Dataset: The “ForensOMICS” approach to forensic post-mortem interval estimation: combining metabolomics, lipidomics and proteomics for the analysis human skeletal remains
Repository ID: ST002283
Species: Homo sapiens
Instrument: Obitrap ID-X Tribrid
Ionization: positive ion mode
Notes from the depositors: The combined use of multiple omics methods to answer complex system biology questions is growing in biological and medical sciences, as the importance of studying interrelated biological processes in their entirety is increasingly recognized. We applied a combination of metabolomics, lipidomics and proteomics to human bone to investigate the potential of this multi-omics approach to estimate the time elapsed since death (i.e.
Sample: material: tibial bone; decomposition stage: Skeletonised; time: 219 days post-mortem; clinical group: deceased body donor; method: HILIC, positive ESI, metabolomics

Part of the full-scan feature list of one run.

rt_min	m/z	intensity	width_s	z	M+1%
4.15	164.0813	8.8e4	5	-	-
4.15	837.0880	7.4e4	5	-	-
4.15	399.1867	7.3e4	14	-	-
4.15	292.1261	5.5e4	6	-	-
4.15	300.1544	4.8e4	15	-	-
4.15	464.6325	4.7e4	4	-	-
4.15	820.5090	4.6e4	6	-	-
4.15	909.6204	4.4e4	9	-	-
4.15	798.4982	4.4e4	19	-	-
4.15	844.5835	4.3e4	14	-	-
4.15	180.1012	4.2e4	18	-	-
4.15	239.1382	3.7e4	8	-	-
4.16	270.1439	1.6e5	5	-	-
4.16	184.1438	7.8e4	6	-	-
4.16	452.3937	6.5e4	32	-	-
4.16	533.8404	6.0e4	6	-	-
4.16	450.4145	3.8e4	7	-	-
4.16	924.6393	3.7e4	3	-	-
4.18	135.0548	4.9e4	12	-	-
4.19	326.3771	2.7e5	90	-	-
4.19	113.1069	2.5e5	5	-	-
4.19	816.6378	2.4e5	14	-	-
4.19	860.6640	2.2e5	81	-	-
4.19	248.0732	1.8e5	5	-	-
4.19	814.5734	1.8e5	15	-	-
4.19	602.4410	1.7e5	25	-	-
4.19	905.6934	1.4e5	27	-	-
4.19	469.3597	1.2e5	3	-	-
4.19	564.0701	1.2e5	4	-	-
4.19	656.5288	1.1e5	10	-	-
4.19	722.5073	1.0e5	2	-	-
4.19	611.3855	1.0e5	2	-	-
4.19	570.4558	9.5e4	35	-	-
4.19	467.3000	9.4e4	12	-	-
4.19	524.3727	8.9e4	4	-	-
4.19	401.2612	8.8e4	20	-	-
4.19	880.6119	8.6e4	11	-	-
4.19	332.3302	7.9e4	22	-	-
4.19	866.0958	7.3e4	9	-	-
4.19	345.2306	6.7e4	6	-	-
